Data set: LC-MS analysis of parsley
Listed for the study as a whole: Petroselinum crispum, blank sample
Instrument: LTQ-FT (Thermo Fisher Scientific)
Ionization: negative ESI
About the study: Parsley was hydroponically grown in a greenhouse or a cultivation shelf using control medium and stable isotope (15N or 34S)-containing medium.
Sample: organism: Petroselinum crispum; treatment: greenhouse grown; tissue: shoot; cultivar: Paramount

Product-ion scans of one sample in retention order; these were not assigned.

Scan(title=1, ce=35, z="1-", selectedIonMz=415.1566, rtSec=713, mz=[149.1049, 208.9015, 269.0689, 397.2983], intensity=[147, 150, 999, 112])

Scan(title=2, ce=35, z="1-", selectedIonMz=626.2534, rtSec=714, mz=[344.2260], intensity=[999])

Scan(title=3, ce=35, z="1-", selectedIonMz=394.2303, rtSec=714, mz=[126.8619, 145.0956, 146.1878, 259.1405, 266.0115, 339.0758, 364.2539, 376.9807], intensity=[111, 999, 448, 112, 253, 248, 210, 104])

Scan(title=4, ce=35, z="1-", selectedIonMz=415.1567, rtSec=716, mz=[149.1040, 161.1802, 209.1817, 268.9994, 331.0881, 341.2430], intensity=[41, 442, 97, 999, 92, 52])

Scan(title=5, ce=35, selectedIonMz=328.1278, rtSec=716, mz=[145.0558], intensity=[999])

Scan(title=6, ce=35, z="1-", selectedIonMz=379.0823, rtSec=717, mz=[341.1331, 343.2313], intensity=[999, 225])

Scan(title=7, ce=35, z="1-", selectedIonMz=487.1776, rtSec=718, mz=[145.0575, 146.0341, 186.1089, 341.0642, 342.1996, 385.1875], intensity=[440, 668, 33, 690, 999, 32])

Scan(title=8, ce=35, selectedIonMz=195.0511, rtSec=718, mz=[74.9315, 98.9381, 111.0409, 129.0090, 140.9421, 159.0239, 177.0022], intensity=[83, 85, 89, 913, 61, 698, 999])

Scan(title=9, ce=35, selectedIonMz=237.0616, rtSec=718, mz=[86.8639, 128.9231, 218.9991], intensity=[999, 308, 252])

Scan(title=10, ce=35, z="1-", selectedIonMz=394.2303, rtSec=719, mz=[146.0894, 170.0754, 178.9731, 184.1611, 210.1246, 229.0509, 259.1697, 285.0101, 297.2273, 308.0172, 376.8044], intensity=[588, 249, 116, 271, 100, 187, 999, 182, 181, 156, 462])

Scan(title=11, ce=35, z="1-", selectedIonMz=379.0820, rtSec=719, mz=[341.1362, 343.2527], intensity=[999, 605])

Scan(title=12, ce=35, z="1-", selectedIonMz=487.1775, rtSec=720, mz=[145.0017, 146.0237, 179.0971, 180.1616, 250.7909, 285.9605, 304.1374, 341.3731, 342.1181, 452.1775], intensity=[548, 999, 48, 74, 38, 38, 53, 854, 980, 39])

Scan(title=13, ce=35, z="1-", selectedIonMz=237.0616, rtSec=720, mz=[86.9493, 128.9286, 218.9475], intensity=[999, 366, 199])

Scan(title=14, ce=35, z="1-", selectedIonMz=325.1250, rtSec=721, mz=[99.9851, 130.9105, 144.9480, 146.1312, 193.2115, 194.1825, 197.8662, 246.9830, 250.2005, 251.0676, 264.0906, 266.1501, 284.2195, 291.0081, 298.2090, 307.9523], intensity=[145, 66, 469, 715, 907, 999, 66, 168, 468, 372, 57, 291, 187, 223, 158, 211])

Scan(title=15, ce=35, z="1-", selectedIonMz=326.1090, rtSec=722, mz=[132.1725, 144.9617, 146.1079, 175.9490, 183.0580, 183.8844, 187.0381, 192.9983, 193.9883, 226.2244, 248.1326, 250.0789, 251.0398, 261.2360, 265.0016, 266.0579, 283.0671], intensity=[47, 177, 524, 133, 65, 43, 238, 673, 999, 32, 63, 359, 820, 69, 55, 944, 73])

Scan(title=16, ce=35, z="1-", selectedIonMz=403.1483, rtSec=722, mz=[127.9348, 145.1420, 146.0795, 274.1018], intensity=[222, 209, 999, 40])

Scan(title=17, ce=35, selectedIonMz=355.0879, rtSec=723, mz=[174.9857, 192.9674, 265.1208, 295.1826, 337.1294], intensity=[59, 374, 112, 31, 999])

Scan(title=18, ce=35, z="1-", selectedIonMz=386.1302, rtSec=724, mz=[128.1211, 146.1258, 250.0916, 273.1389, 311.9989, 343.2916, 349.9185, 358.1318, 367.9771], intensity=[207, 523, 398, 107, 115, 336, 905, 340, 999])

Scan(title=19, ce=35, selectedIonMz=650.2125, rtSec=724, mz=[383.2641, 442.8609, 467.2324, 491.5701, 503.1772, 504.2259, 632.2292], intensity=[249, 965, 87, 71, 999, 321, 213])

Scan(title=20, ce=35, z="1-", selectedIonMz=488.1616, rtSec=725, mz=[144.8633, 146.0532, 343.0950, 344.2190], intensity=[38, 999, 283, 364])

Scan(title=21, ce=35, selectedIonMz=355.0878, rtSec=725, mz=[175.0786, 192.9568, 235.1117, 265.1606, 337.1548], intensity=[85, 330, 32, 155, 999])

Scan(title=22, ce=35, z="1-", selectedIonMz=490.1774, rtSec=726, mz=[145.9831, 343.1552, 344.1877], intensity=[999, 330, 237])

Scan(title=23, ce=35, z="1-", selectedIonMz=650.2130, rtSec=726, mz=[341.0624, 383.1848, 413.2036, 442.8969, 503.1689, 504.2227], intensity=[46, 427, 44, 604, 999, 210])

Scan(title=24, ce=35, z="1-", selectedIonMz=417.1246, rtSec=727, mz=[192.9704, 230.0360, 243.9326, 289.2448, 302.2825, 309.1889, 341.0050, 360.3650, 369.4409, 382.8876, 399.2289], intensity=[89, 231, 314, 428, 89, 184, 220, 113, 243, 171, 999])

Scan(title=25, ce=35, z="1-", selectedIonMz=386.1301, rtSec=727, mz=[129.0729, 206.0218, 221.9501, 250.0775, 349.9109, 368.1701], intensity=[312, 359, 275, 567, 460, 999])

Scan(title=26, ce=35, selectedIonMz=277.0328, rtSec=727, mz=[78.9337, 96.9206, 239.1407], intensity=[78, 999, 141])

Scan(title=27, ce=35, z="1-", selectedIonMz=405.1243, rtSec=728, mz=[146.0125, 147.0518, 240.2023, 389.1757], intensity=[999, 255, 431, 344])

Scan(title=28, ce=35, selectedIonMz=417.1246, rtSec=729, mz=[131.0704, 194.1833, 246.0523, 282.8563, 289.0074, 398.9340], intensity=[108, 211, 194, 100, 217, 999])

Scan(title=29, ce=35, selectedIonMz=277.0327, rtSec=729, mz=[78.9958, 96.8604, 239.0006, 241.2353], intensity=[60, 999, 103, 32])

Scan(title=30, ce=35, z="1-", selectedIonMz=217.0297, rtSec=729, mz=[181.0350], intensity=[999])

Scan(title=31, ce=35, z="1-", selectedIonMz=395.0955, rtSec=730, mz=[161.0242, 207.2215, 255.0417, 256.9439, 259.0726, 275.0384, 285.0300, 308.0032, 334.1157, 338.9515, 341.1839, 377.0835, 377.8924], intensity=[88, 55, 112, 187, 207, 154, 388, 97, 137, 220, 154, 999, 204])

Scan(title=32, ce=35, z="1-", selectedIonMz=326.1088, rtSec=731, mz=[128.0482, 145.0208, 145.9816], intensity=[70, 214, 999])

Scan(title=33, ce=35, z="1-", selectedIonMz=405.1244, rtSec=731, mz=[127.8324, 148.1484, 207.1272, 225.2589, 254.1895, 290.9236, 307.2684, 314.8102, 333.0019, 375.1862, 387.0497], intensity=[215, 162, 234, 287, 151, 152, 354, 202, 245, 120, 999])

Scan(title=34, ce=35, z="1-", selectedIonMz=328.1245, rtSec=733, mz=[128.1016, 145.9645], intensity=[77, 999])

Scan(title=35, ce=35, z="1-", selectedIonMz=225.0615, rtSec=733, mz=[181.0524], intensity=[999])

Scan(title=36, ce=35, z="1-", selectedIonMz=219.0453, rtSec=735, mz=[181.0132, 183.1434], intensity=[999, 45])

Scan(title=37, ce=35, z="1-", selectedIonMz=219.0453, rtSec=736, mz=[181.0620, 183.0167, 201.1032], intensity=[999, 39, 34])

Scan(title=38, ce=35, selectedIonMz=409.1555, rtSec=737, mz=[183.9654, 227.1284, 229.0714, 259.0832, 288.9788, 311.2992, 325.2195, 363.2697, 373.2661, 392.3452], intensity=[999, 171, 113, 159, 595, 263, 541, 479, 126, 149])

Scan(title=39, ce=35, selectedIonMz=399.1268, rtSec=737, mz=[194.9364, 215.1733, 219.1043, 220.8597, 310.9764, 339.1521, 352.9861, 356.2199, 361.3549, 380.9698], intensity=[286, 615, 881, 641, 999, 588, 630, 681, 728, 949])

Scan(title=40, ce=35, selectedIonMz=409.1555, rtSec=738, mz=[132.9724, 183.9837, 186.0857, 214.9414, 224.0974, 258.8071, 268.1473, 289.1258, 307.1133, 325.0332, 361.0237, 391.1071], intensity=[260, 707, 309, 371, 999, 151, 386, 229, 275, 136, 167, 676])

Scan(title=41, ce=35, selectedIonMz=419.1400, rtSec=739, mz=[181.0350, 228.9199, 232.9982, 237.1069, 253.0613, 255.0308, 329.3071, 343.2380, 383.3476, 401.3030], intensity=[57, 56, 36, 999, 34, 51, 46, 670, 53, 174])

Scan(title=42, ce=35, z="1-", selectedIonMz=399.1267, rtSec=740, mz=[181.1018, 185.0952, 185.8985, 187.0727, 217.1402, 219.1236, 223.0636, 247.2434, 279.3041, 301.3135, 307.0977, 309.3693, 325.1446, 339.0662, 354.8078, 356.0548, 381.0651], intensity=[268, 151, 114, 554, 301, 477, 219, 783, 125, 162, 415, 160, 436, 149, 294, 353, 999])

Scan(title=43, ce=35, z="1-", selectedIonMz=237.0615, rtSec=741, mz=[203.0837, 221.0415], intensity=[30, 999])

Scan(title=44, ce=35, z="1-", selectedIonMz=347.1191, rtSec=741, mz=[164.0021, 165.0031, 311.1796, 329.0873], intensity=[197, 999, 93, 260])

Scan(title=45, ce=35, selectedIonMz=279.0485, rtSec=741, mz=[96.8688], intensity=[999])

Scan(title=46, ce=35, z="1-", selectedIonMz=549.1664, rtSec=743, mz=[503.1802], intensity=[999])

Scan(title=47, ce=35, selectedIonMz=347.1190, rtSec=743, mz=[164.1615, 165.0829, 166.1505, 195.0004, 221.1139, 251.2325, 287.0142, 301.2465, 310.8265, 311.7974, 319.2000, 329.2086], intensity=[43, 362, 36, 31, 55, 45, 91, 40, 233, 50, 39, 999])

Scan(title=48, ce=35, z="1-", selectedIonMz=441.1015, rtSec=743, mz=[343.1235, 423.3745], intensity=[999, 40])

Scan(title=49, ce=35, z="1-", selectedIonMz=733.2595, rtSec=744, mz=[228.9347, 346.0003, 371.2354, 389.2155, 503.3683, 504.3176, 548.9268, 586.3135, 600.3737, 648.7830, 686.8270, 687.4306, 712.9477, 714.2073], intensity=[107, 63, 127, 428, 301, 97, 221, 67, 177, 186, 999, 32, 161, 111])

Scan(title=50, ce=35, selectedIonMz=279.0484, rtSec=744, mz=[78.9318, 96.8997], intensity=[31, 999])

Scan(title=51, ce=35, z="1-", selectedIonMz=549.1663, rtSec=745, mz=[503.1775], intensity=[999])

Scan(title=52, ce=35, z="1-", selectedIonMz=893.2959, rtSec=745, mz=[389.1523, 548.5917, 603.4209, 756.8943, 873.3515, 875.0861], intensity=[586, 360, 703, 585, 999, 360])

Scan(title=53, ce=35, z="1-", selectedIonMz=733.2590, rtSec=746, mz=[228.8370, 343.2167, 454.1601, 517.0837, 553.3192, 590.1456, 660.7416, 687.0851, 714.9555], intensity=[338, 148, 426, 105, 129, 236, 126, 999, 147])

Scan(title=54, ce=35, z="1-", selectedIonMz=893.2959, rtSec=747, mz=[389.1977, 432.7994, 679.3730, 832.8979, 873.9305], intensity=[999, 348, 617, 540, 247])

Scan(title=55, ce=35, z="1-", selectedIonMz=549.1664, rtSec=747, mz=[205.1460, 366.9854, 368.1647, 503.1988, 504.3318], intensity=[43, 59, 35, 586, 999])

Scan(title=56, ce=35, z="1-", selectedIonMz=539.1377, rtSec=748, mz=[377.2199, 503.1642], intensity=[41, 999])

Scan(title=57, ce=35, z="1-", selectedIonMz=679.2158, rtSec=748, mz=[503.2222, 533.2144, 559.1962, 576.0067, 589.2465, 593.4619, 636.3087], intensity=[999, 313, 98, 190, 70, 151, 389])

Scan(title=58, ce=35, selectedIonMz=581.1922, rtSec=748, mz=[237.0974, 239.1244, 396.2169], intensity=[999, 307, 283])

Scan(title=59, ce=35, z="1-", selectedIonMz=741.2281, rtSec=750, mz=[237.0700, 556.1744], intensity=[999, 176])

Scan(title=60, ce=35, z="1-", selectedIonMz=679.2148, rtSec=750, mz=[503.4003, 636.0207, 636.6553], intensity=[442, 999, 823])

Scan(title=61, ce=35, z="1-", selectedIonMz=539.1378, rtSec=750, mz=[377.2458, 503.1338], intensity=[58, 999])

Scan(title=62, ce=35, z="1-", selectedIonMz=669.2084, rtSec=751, mz=[487.9926], intensity=[999])

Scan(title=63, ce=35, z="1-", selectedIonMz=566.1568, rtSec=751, mz=[322.9983, 404.1876, 503.1807], intensity=[108, 42, 999])

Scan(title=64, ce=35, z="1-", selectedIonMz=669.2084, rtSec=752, mz=[486.9868, 503.4296], intensity=[654, 999])

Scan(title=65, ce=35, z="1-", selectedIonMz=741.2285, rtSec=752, mz=[237.1845], intensity=[999])

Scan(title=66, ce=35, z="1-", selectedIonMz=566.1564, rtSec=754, mz=[323.2099, 404.0630, 503.1442], intensity=[43, 43, 999])

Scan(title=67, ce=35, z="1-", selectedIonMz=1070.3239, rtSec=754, mz=[643.9478], intensity=[999])

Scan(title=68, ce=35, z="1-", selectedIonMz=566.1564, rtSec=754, mz=[404.1622, 503.1453], intensity=[74, 999])

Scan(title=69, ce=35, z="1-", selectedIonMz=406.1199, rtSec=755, mz=[343.2160], intensity=[999])

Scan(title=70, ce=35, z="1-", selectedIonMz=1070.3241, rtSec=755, mz=[1050.3909], intensity=[999])

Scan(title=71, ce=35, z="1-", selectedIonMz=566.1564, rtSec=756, mz=[404.1469, 503.2225], intensity=[103, 999])

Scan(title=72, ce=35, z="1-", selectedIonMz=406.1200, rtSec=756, mz=[343.2423], intensity=[999])

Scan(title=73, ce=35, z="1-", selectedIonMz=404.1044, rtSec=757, mz=[263.0366, 323.0951, 342.1106, 385.3127, 386.2152], intensity=[487, 453, 487, 999, 485])

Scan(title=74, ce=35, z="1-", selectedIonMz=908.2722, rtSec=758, mz=[403.0465, 460.0029, 836.3844], intensity=[590, 594, 999])
